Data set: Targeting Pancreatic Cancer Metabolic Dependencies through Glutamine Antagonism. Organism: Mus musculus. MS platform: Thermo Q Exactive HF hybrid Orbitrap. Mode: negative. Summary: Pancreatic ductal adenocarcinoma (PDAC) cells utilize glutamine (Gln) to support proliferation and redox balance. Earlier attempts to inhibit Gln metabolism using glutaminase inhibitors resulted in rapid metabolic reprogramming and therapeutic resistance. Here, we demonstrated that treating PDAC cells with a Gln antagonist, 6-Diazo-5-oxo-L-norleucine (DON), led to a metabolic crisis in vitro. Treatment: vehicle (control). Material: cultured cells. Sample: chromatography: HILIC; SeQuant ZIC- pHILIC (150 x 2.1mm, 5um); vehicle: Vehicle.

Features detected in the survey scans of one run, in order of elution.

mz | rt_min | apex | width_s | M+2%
127.9834 | 19.78 | 4.4e4 | 11 | -
93.0176 | 19.78 | 3.4e4 | 14 | -
91.0370 | 19.78 | 3.2e4 | 4 | -
167.0570 | 19.80 | 3.0e4 | 45 | -
94.9625 | 19.82 | 1.1e5 | 11 | -
158.9432 | 19.85 | 5.7e4 | 52 | -
121.9806 | 19.85 | 2.9e4 | 7 | -
94.9961 | 19.87 | 1.1e5 | 19 | -
169.0977 | 19.89 | 4.8e4 | 12 | -
121.9824 | 19.89 | 3.1e4 | 5 | -
93.0176 | 19.91 | 2.8e4 | 9 | -
121.9825 | 19.98 | 2.7e4 | 7 | -
94.9961 | 20.00 | 1.1e5 | 9 | -
89.0416 | 20.00 | 1.0e5 | 407 | -
111.0075 | 20.00 | 5.7e4 | 30 | -
156.9543 | 20.00 | 3.1e4 | 28 | -
76.9810 | 20.00 | 3.0e4 | 11 | -
155.9460 | 20.02 | 6.3e4 | 55 | -
128.0356 | 20.02 | 4.5e4 | 40 | -
139.0059 | 20.05 | 1.2e5 | 22 | -
121.9789 | 20.05 | 3.3e4 | 5 | -
94.9964 | 20.07 | 1.1e5 | 11 | -
172.9992 | 20.07 | 5.9e4 | 9 | -
91.0371 | 20.07 | 4.2e4 | 7 | -
93.0176 | 20.07 | 3.6e4 | 8 | -
154.9821 | 20.07 | 2.8e4 | 9 | -
94.9629 | 20.11 | 1.2e5 | 9 | -
172.9156 | 20.11 | 6.3e4 | 8 | -
127.9826 | 20.11 | 5.2e4 | 8 | -
91.0051 | 20.11 | 4.4e4 | 8 | -
154.9112 | 20.11 | 3.1e4 | 8 | -
76.9566 | 20.11 | 3.1e4 | 8 | -
166.0144 | 20.11 | 2.7e4 | 39 | -
121.9778 | 20.15 | 2.7e4 | 7 | -
94.9960 | 20.18 | 1.1e5 | 8 | -
172.9979 | 20.20 | 6.4e4 | 14 | -
93.0176 | 20.20 | 3.9e4 | 9 | -
154.9810 | 20.20 | 3.1e4 | 13 | -
76.9811 | 20.20 | 3.0e4 | 13 | -
121.9782 | 20.22 | 3.3e4 | 14 | -
94.9624 | 20.24 | 1.1e5 | 17 | -
195.0856 | 20.24 | 7.9e4 | 19 | -
182.1084 | 20.24 | 2.4e4 | 27 | -
131.0814 | 20.27 | 1.8e5 | 21 | -
94.9914 | 20.27 | 9.6e4 | 49 | -
155.9459 | 20.27 | 6.1e4 | 27 | -
169.0975 | 20.27 | 5.7e4 | 11 | -
178.0586 | 20.27 | 3.2e4 | 26 | -
303.0707 | 20.27 | 2.7e4 | 30 | -
205.0938 | 20.29 | 1.5e5 | 23 | -
245.0862 | 20.29 | 5.4e4 | 27 | -
187.0702 | 20.29 | 4.4e4 | 22 | -
235.0780 | 20.31 | 3.5e4 | 27 | -
311.0581 | 20.31 | 3.1e4 | 27 | -
91.0371 | 20.35 | 3.5e4 | 26 | -
183.0665 | 20.35 | 2.8e4 | 16 | -
94.9628 | 20.37 | 1.1e5 | 26 | -
172.9164 | 20.37 | 5.5e4 | 17 | -
91.0054 | 20.37 | 4.6e4 | 17 | -
172.9993 | 20.37 | 4.4e4 | 11 | -
329.0293 | 20.37 | 2.5e4 | 19 | -
157.1224 | 20.39 | 2.5e4 | 25 | -
121.9794 | 20.39 | 2.5e4 | 6 | -
238.8908 | 20.44 | 8.9e4 | 18 | -
183.0681 | 20.44 | 2.6e4 | 9 | -
170.0199 | 20.46 | 4.0e4 | 59 | -
183.1574 | 20.46 | 2.5e4 | 22 | -
158.9432 | 20.50 | 4.9e4 | 51 | -
93.0176 | 20.52 | 3.5e4 | 16 | -
121.9785 | 20.52 | 3.1e4 | 8 | -
94.9967 | 20.54 | 6.1e4 | 12 | -
155.9461 | 20.59 | 4.1e4 | 14 | -
121.9791 | 20.63 | 2.7e4 | 9 | -
313.9301 | 20.63 | 2.5e4 | 67 | -
168.0493 | 20.63 | 2.5e4 | 24 | -
156.9434 | 20.66 | 3.5e4 | 22 | -
169.0974 | 20.70 | 5.1e4 | 26 | -
94.9961 | 20.72 | 1.1e5 | 28 | -
93.0176 | 20.72 | 3.1e4 | 7 | -
154.9812 | 20.72 | 2.5e4 | 20 | -
121.9800 | 20.79 | 3.1e4 | 9 | -
167.0572 | 20.81 | 2.6e4 | 19 | -
121.9820 | 20.86 | 2.5e4 | 11 | -
91.0365 | 20.88 | 4.4e4 | 34 | -
166.0918 | 20.88 | 2.8e4 | 34 | -
121.9808 | 20.88 | 2.6e4 | 11 | -
94.9962 | 20.90 | 1.1e5 | 15 | -
134.8643 | 20.92 | 2.7e4 | 12 | -
91.0370 | 20.95 | 3.7e4 | 7 | -
128.0358 | 20.95 | 3.3e4 | 7 | -
76.9569 | 20.95 | 2.7e4 | 9 | -
166.0931 | 20.95 | 2.5e4 | 7 | -
80.9640 | 20.97 | 8.2e4 | 30 | -
93.0176 | 20.99 | 3.8e4 | 18 | -
204.9124 | 20.99 | 3.8e4 | 225 | -
91.0050 | 21.04 | 3.9e4 | 7 | -
166.0140 | 21.04 | 2.8e4 | 12 | -
76.9565 | 21.04 | 2.6e4 | 12 | -
94.9624 | 21.06 | 1.0e5 | 7 | -
172.9151 | 21.06 | 5.0e4 | 8 | -
172.9979 | 21.15 | 5.5e4 | 5 | -
91.0365 | 21.15 | 4.3e4 | 14 | -
166.0917 | 21.15 | 2.9e4 | 14 | -
76.9810 | 21.15 | 2.9e4 | 15 | -
121.9814 | 21.17 | 2.9e4 | 8 | -
94.9914 | 21.20 | 1.3e5 | 56 | -
121.9789 | 21.20 | 2.9e4 | 19 | -
94.9627 | 21.22 | 1.1e5 | 12 | -
166.0153 | 21.22 | 2.7e4 | 11 | -
156.9434 | 21.24 | 3.1e4 | 15 | -
121.9752 | 21.26 | 2.8e4 | 8 | -
158.9431 | 21.29 | 4.0e4 | 18 | -
168.0496 | 21.29 | 2.5e4 | 15 | -
139.0059 | 21.35 | 1.3e5 | 121 | -
174.9463 | 21.35 | 5.7e4 | 12 | -
121.9775 | 21.38 | 3.3e4 | 11 | -
93.0176 | 21.38 | 3.0e4 | 8 | -
168.0489 | 21.38 | 2.9e4 | 76 | -
94.9956 | 21.44 | 5.7e4 | 11 | -
167.0569 | 21.44 | 2.9e4 | 34 | -
127.9825 | 21.47 | 5.0e4 | 20 | -
121.9761 | 21.49 | 3.1e4 | 23 | -
93.0176 | 21.51 | 4.0e4 | 12 | -
234.9314 | 21.51 | 2.7e4 | 204 | -
91.0049 | 21.54 | 4.0e4 | 22 | -
156.9539 | 21.54 | 3.1e4 | 38 | -
121.9745 | 21.54 | 2.8e4 | 6 | -
154.9118 | 21.56 | 3.0e4 | 27 | -
76.9809 | 21.56 | 2.7e4 | 11 | -
134.8641 | 21.58 | 2.7e4 | 18 | -
114.9350 | 21.60 | 1.8e5 | 8 | -
157.1229 | 21.60 | 2.5e4 | 50 | -
94.9962 | 21.62 | 1.2e5 | 31 | -
94.9624 | 21.62 | 1.1e5 | 8 | -
172.9977 | 21.62 | 6.2e4 | 9 | -
172.9148 | 21.62 | 4.8e4 | 9 | -
128.0351 | 21.62 | 4.3e4 | 43 | -
166.0138 | 21.62 | 2.8e4 | 22 | -
174.9463 | 21.67 | 5.6e4 | 42 | -
156.9428 | 21.67 | 4.8e4 | 112 | -
93.0176 | 21.67 | 3.1e4 | 5 | -
134.9719 | 21.69 | 5.3e4 | 212 | -
94.9628 | 21.71 | 1.2e5 | 15 | -
206.0459 | 21.76 | 4.1e4 | 414 | -
111.0075 | 21.76 | 3.4e4 | 84 | -
121.9775 | 21.76 | 3.0e4 | 19 | -
114.9350 | 21.80 | 1.7e5 | 12 | -
94.9915 | 21.80 | 1.6e5 | 38 | -
155.9462 | 21.80 | 6.6e4 | 57 | -
172.9160 | 21.80 | 6.5e4 | 15 | -
127.9829 | 21.80 | 4.9e4 | 15 | -
91.0053 | 21.80 | 4.6e4 | 15 | -
158.9432 | 21.80 | 4.4e4 | 30 | -
93.0176 | 21.80 | 3.7e4 | 8 | -
154.9116 | 21.80 | 3.1e4 | 15 | -
166.0147 | 21.80 | 3.1e4 | 16 | -
76.9567 | 21.80 | 3.0e4 | 15 | -
156.9536 | 21.85 | 2.7e4 | 23 | -
121.9753 | 21.87 | 3.3e4 | 7 | -
114.9005 | 21.87 | 2.5e4 | 49 | -
114.9350 | 21.90 | 1.7e5 | 7 | -
94.9961 | 21.90 | 1.2e5 | 24 | -
172.9168 | 21.90 | 5.7e4 | 5 | -
91.0368 | 21.90 | 4.5e4 | 23 | -
166.0156 | 21.90 | 2.5e4 | 8 | -
158.9432 | 21.92 | 4.1e4 | 26 | -
233.9234 | 21.92 | 4.0e4 | 175 | -
170.0199 | 21.94 | 3.7e4 | 50 | -
94.9628 | 21.96 | 1.2e5 | 11 | -
134.8643 | 21.96 | 3.3e4 | 46 | -
168.0498 | 21.99 | 2.5e4 | 37 | -
172.9155 | 22.01 | 6.6e4 | 14 | -
127.9825 | 22.01 | 4.9e4 | 15 | -
91.0050 | 22.01 | 4.7e4 | 14 | -
154.9111 | 22.01 | 3.2e4 | 12 | -
121.9764 | 22.01 | 3.1e4 | 11 | -
129.0122 | 22.01 | 3.0e4 | 37 | -
76.9565 | 22.01 | 3.0e4 | 15 | -
156.9435 | 22.03 | 3.9e4 | 26 | -
121.9771 | 22.07 | 3.3e4 | 12 | -
140.9774 | 22.07 | 2.5e4 | 61 | -
93.0176 | 22.10 | 3.9e4 | 20 | -
167.0567 | 22.10 | 3.5e4 | 50 | -
125.8986 | 22.14 | 1.7e5 | 295 | -
172.9167 | 22.14 | 6.6e4 | 12 | -
127.9833 | 22.14 | 4.9e4 | 12 | -
91.0055 | 22.14 | 4.7e4 | 12 | -
166.0154 | 22.14 | 3.0e4 | 12 | -
76.9569 | 22.14 | 3.0e4 | 12 | -
155.9459 | 22.17 | 7.0e4 | 128 | -
94.9625 | 22.19 | 1.2e5 | 10 | -
96.9761 | 22.23 | 1.5e5 | 399 | -
78.9657 | 22.23 | 3.6e4 | 218 | -
121.9779 | 22.23 | 2.9e4 | 10 | -
91.0364 | 22.26 | 4.4e4 | 12 | -
158.9433 | 22.26 | 4.3e4 | 19 | -
156.9542 | 22.28 | 3.0e4 | 50 | -
154.9807 | 22.28 | 2.9e4 | 10 | -
166.0915 | 22.28 | 2.8e4 | 10 | -
139.0058 | 22.35 | 1.1e5 | 8 | -
203.8336 | 22.35 | 6.8e4 | 290 | -
96.9588 | 22.35 | 6.5e4 | 92 | -
93.0176 | 22.35 | 3.6e4 | 5 | -
172.9998 | 22.35 | 2.8e4 | 11 | -
170.0200 | 22.37 | 3.7e4 | 34 | -
154.9123 | 22.37 | 2.5e4 | 9 | -
174.9462 | 22.39 | 4.7e4 | 30 | -
135.9698 | 22.42 | 7.6e4 | 137 | -
139.0059 | 22.44 | 1.0e5 | 5 | -
121.9775 | 22.44 | 2.6e4 | 15 | -
172.9995 | 22.53 | 3.7e4 | 7 | -
167.0566 | 22.53 | 3.1e4 | 35 | -
91.0375 | 22.53 | 2.8e4 | 4 | -
121.9779 | 22.55 | 3.0e4 | 9 | -
328.9240 | 22.60 | 5.1e4 | 193 | -
168.0493 | 22.60 | 2.7e4 | 43 | -
156.9541 | 22.62 | 2.6e4 | 35 | -
121.9789 | 22.62 | 2.5e4 | 11 | -
94.9962 | 22.64 | 1.2e5 | 26 | -
194.9390 | 22.64 | 6.2e4 | 274 | -
91.0366 | 22.64 | 4.9e4 | 37 | -
128.0350 | 22.64 | 4.4e4 | 61 | -
76.9811 | 22.64 | 3.3e4 | 27 | -
170.0198 | 22.66 | 3.4e4 | 26 | -
174.9539 | 22.68 | 1.7e5 | 266 | -
134.9722 | 22.68 | 4.2e4 | 7 | -
111.0078 | 22.71 | 2.8e4 | 42 | -
134.8643 | 22.71 | 2.7e4 | 30 | -
139.0059 | 22.73 | 1.2e5 | 27 | -
94.9625 | 22.78 | 1.1e5 | 6 | -
170.0201 | 22.78 | 3.4e4 | 23 | -
121.9795 | 22.78 | 2.6e4 | 8 | -
121.0283 | 22.80 | 4.9e4 | 89 | -
174.9462 | 22.80 | 4.2e4 | 12 | -
135.0285 | 22.80 | 2.9e4 | 77 | -
155.9460 | 22.82 | 6.5e4 | 22 | -
156.9540 | 22.82 | 2.5e4 | 54 | -
154.9816 | 22.84 | 3.0e4 | 19 | -
121.9777 | 22.84 | 2.9e4 | 8 | -
94.9961 | 22.87 | 1.2e5 | 19 | -
172.9989 | 22.87 | 6.1e4 | 8 | -
76.9812 | 22.87 | 3.0e4 | 19 | -
166.0926 | 22.87 | 3.0e4 | 12 | -
94.9630 | 22.89 | 1.1e5 | 18 | -
127.9833 | 22.89 | 4.6e4 | 27 | -
91.0369 | 22.89 | 4.0e4 | 9 | -
154.9122 | 22.89 | 2.8e4 | 31 | -
76.9569 | 22.89 | 2.7e4 | 12 | -
406.9011 | 22.91 | 7.4e4 | 223 | -
158.9430 | 22.91 | 3.6e4 | 35 | -
168.0490 | 22.96 | 2.6e4 | 41 | -
132.8669 | 22.98 | 3.3e4 | 11 | -
128.0349 | 23.00 | 4.3e4 | 99 | -
174.9462 | 23.00 | 3.4e4 | 41 | -
167.0569 | 23.00 | 3.2e4 | 34 | -
121.9792 | 23.00 | 2.9e4 | 20 | -
94.9626 | 23.04 | 1.2e5 | 12 | -
172.9155 | 23.04 | 6.5e4 | 20 | -
91.0052 | 23.04 | 4.9e4 | 5 | -
127.9825 | 23.04 | 4.8e4 | 26 | -
154.9110 | 23.04 | 3.0e4 | 26 | -
76.9565 | 23.04 | 2.9e4 | 35 | -
139.0059 | 23.07 | 1.2e5 | 49 | -
155.9460 | 23.07 | 7.9e4 | 42 | -
93.0176 | 23.07 | 4.0e4 | 42 | -
134.8642 | 23.07 | 2.7e4 | 17 | -
128.0360 | 23.07 | 2.5e4 | 8 | -
94.9968 | 23.14 | 7.9e4 | 14 | -
90.9701 | 23.16 | 2.7e4 | 160 | -
93.0176 | 23.18 | 4.1e4 | 8 | -
170.0201 | 23.20 | 2.6e4 | 15 | -
94.9624 | 23.25 | 1.2e5 | 9 | -
121.9789 | 23.25 | 2.9e4 | 9 | -
250.9468 | 23.27 | 3.1e4 | 214 | -
121.9800 | 23.27 | 2.9e4 | 15 | -
166.0916 | 23.29 | 3.0e4 | 23 | -
76.9809 | 23.29 | 2.8e4 | 16 | -
154.9806 | 23.29 | 2.8e4 | 16 | -
156.9429 | 23.34 | 3.8e4 | 75 | -
134.8641 | 23.34 | 3.4e4 | 34 | -
94.9628 | 23.36 | 1.2e5 | 11 | -
94.9966 | 23.36 | 9.4e4 | 9 | -
172.9163 | 23.36 | 6.1e4 | 11 | -
91.0054 | 23.36 | 4.8e4 | 11 | -
132.8666 | 23.36 | 4.4e4 | 228 | -
127.9831 | 23.36 | 4.3e4 | 11 | -
166.0151 | 23.36 | 3.1e4 | 11 | -
76.9568 | 23.36 | 2.9e4 | 11 | -
154.9118 | 23.36 | 2.8e4 | 9 | -
93.0176 | 23.38 | 4.1e4 | 33 | -
314.8849 | 23.38 | 3.9e4 | 157 | -
170.0199 | 23.38 | 3.1e4 | 16 | -
168.0493 | 23.38 | 3.0e4 | 64 | -
121.9817 | 23.38 | 2.5e4 | 11 | -
76.9808 | 23.41 | 2.7e4 | 5 | -
91.0367 | 23.50 | 4.8e4 | 16 | -
94.9961 | 23.52 | 1.2e5 | 15 | -
172.9983 | 23.52 | 5.8e4 | 16 | -
128.0357 | 23.52 | 3.5e4 | 22 | -
156.9436 | 23.52 | 2.7e4 | 7 | -
165.0186 | 23.54 | 7.2e4 | 34 | -
121.9793 | 23.54 | 2.9e4 | 12 | -
166.0923 | 23.59 | 3.0e4 | 24 | -
76.9812 | 23.61 | 2.8e4 | 24 | -
121.9773 | 23.61 | 2.5e4 | 8 | -
121.9793 | 23.66 | 2.7e4 | 5 | -
158.9432 | 23.68 | 3.3e4 | 65 | -
94.9965 | 23.70 | 1.1e5 | 5 | -
155.9459 | 23.70 | 5.4e4 | 27 | -
172.9992 | 23.70 | 5.0e4 | 8 | -
91.0369 | 23.70 | 4.5e4 | 15 | -
312.0102 | 23.70 | 4.1e4 | 227 | -
158.9434 | 23.70 | 2.9e4 | 42 | -
76.9814 | 23.70 | 2.8e4 | 8 | -
166.0931 | 23.70 | 2.8e4 | 8 | -
254.9182 | 23.70 | 2.5e4 | 188 | -
77.9684 | 23.72 | 4.5e4 | 190 | -
244.9049 | 23.75 | 4.2e4 | 227 | -
132.8669 | 23.75 | 3.2e4 | 13 | -
121.9758 | 23.75 | 2.8e4 | 7 | -
156.9543 | 23.75 | 2.7e4 | 56 | -
127.9831 | 23.77 | 3.9e4 | 12 | -
170.0198 | 23.77 | 2.6e4 | 35 | -
172.9975 | 23.81 | 4.7e4 | 23 | -
155.9462 | 23.84 | 3.5e4 | 30 | -
121.9777 | 23.84 | 2.9e4 | 18 | -
114.9350 | 23.86 | 1.6e5 | 10 | -
139.0058 | 23.86 | 7.3e4 | 34 | -
93.0002 | 23.88 | 1.6e5 | 388 | -
94.9627 | 23.88 | 1.1e5 | 26 | -
127.9825 | 23.88 | 4.0e4 | 41 | -
91.0051 | 23.93 | 4.9e4 | 31 | -
121.9753 | 23.95 | 2.9e4 | 7 | -
114.9350 | 23.97 | 1.6e5 | 12 | -
310.8768 | 23.97 | 3.3e4 | 55 | -
264.9075 | 24.00 | 3.3e4 | 53 | -
167.0570 | 24.00 | 3.2e4 | 72 | -
94.9964 | 24.06 | 1.0e5 | 10 | -
172.9169 | 24.06 | 3.1e4 | 16 | -
128.0357 | 24.06 | 2.9e4 | 10 | -
127.9834 | 24.06 | 2.7e4 | 16 | -
94.9630 | 24.09 | 1.0e5 | 19 | -
93.0176 | 24.09 | 4.2e4 | 38 | -
166.0929 | 24.09 | 2.9e4 | 11 | -
304.8999 | 24.09 | 2.7e4 | 45 | -
170.0201 | 24.09 | 2.7e4 | 27 | -
165.0186 | 24.15 | 3.9e4 | 23 | -
169.0974 | 24.18 | 7.3e4 | 231 | -
121.9787 | 24.18 | 2.7e4 | 12 | -
94.9960 | 24.20 | 1.0e5 | 9 | -
166.0916 | 24.22 | 3.1e4 | 19 | -
134.9723 | 24.22 | 2.8e4 | 16 | -
121.9774 | 24.22 | 2.8e4 | 8 | -
94.9965 | 24.24 | 1.0e5 | 7 | -
350.8691 | 24.27 | 3.0e4 | 41 | -
94.9625 | 24.29 | 1.0e5 | 22 | -
166.0143 | 24.29 | 3.1e4 | 15 | -
434.8540 | 24.29 | 2.7e4 | 33 | -
370.8716 | 24.31 | 3.2e4 | 40 | -
167.0568 | 24.34 | 2.9e4 | 44 | -
168.0494 | 24.38 | 2.8e4 | 36 | -
376.8635 | 24.41 | 2.9e4 | 11 | -
146.9647 | 24.43 | 4.4e4 | 25 | -
384.8743 | 24.43 | 4.3e4 | 13 | -
396.8599 | 24.43 | 2.5e4 | 11 | -
351.8888 | 24.45 | 2.5e4 | 18 | -
126.9038 | 24.48 | 1.2e5 | 192 | -
205.8315 | 24.48 | 7.6e4 | 290 | -
91.0370 | 24.48 | 4.5e4 | 12 | -
207.8293 | 24.53 | 2.6e4 | 143 | -
162.9960 | 24.55 | 1.3e5 | 5 | -
122.9917 | 24.57 | 6.9e4 | 9 | -
228.9958 | 24.57 | 5.2e4 | 10 | -
194.8679 | 24.60 | 1.4e5 | 310 | -
206.0459 | 24.63 | 4.9e4 | 11 | -
233.1537 | 24.63 | 3.8e4 | 14 | -
158.9429 | 24.63 | 3.0e4 | 6 | -
121.9768 | 24.65 | 1.7e5 | 7 | -
78.0644 | 24.65 | 1.5e5 | 21 | -
78.0525 | 24.65 | 1.5e5 | 30 | -
114.9005 | 24.65 | 3.4e4 | 19 | -
116.9331 | 24.68 | 6.5e4 | 30 | -
180.9252 | 24.68 | 5.2e4 | 16 | -
92.0240 | 24.68 | 3.4e4 | 40 | -
78.0877 | 24.71 | 1.0e5 | 19 | -
91.0055 | 24.71 | 5.1e4 | 21 | -
121.9323 | 24.71 | 4.7e4 | 7 | -
78.0640 | 24.74 | 1.2e5 | 7 | -
78.0698 | 24.74 | 1.2e5 | 25 | -
215.8368 | 24.74 | 5.6e4 | 230 | -
78.0508 | 24.74 | 5.1e4 | 33 | -
124.9704 | 24.77 | 1.5e5 | 12 | -
122.0049 | 24.77 | 1.2e5 | 19 | -
162.8832 | 24.77 | 1.0e5 | 11 | -
163.4103 | 24.77 | 7.8e4 | 27 | -
78.0718 | 24.80 | 1.4e5 | 20 | -
121.9905 | 24.80 | 1.3e5 | 24 | -
78.0692 | 24.80 | 1.0e5 | 25 | -
206.8944 | 24.80 | 9.6e4 | 22 | -
520.8433 | 24.80 | 9.3e4 | 20 | -
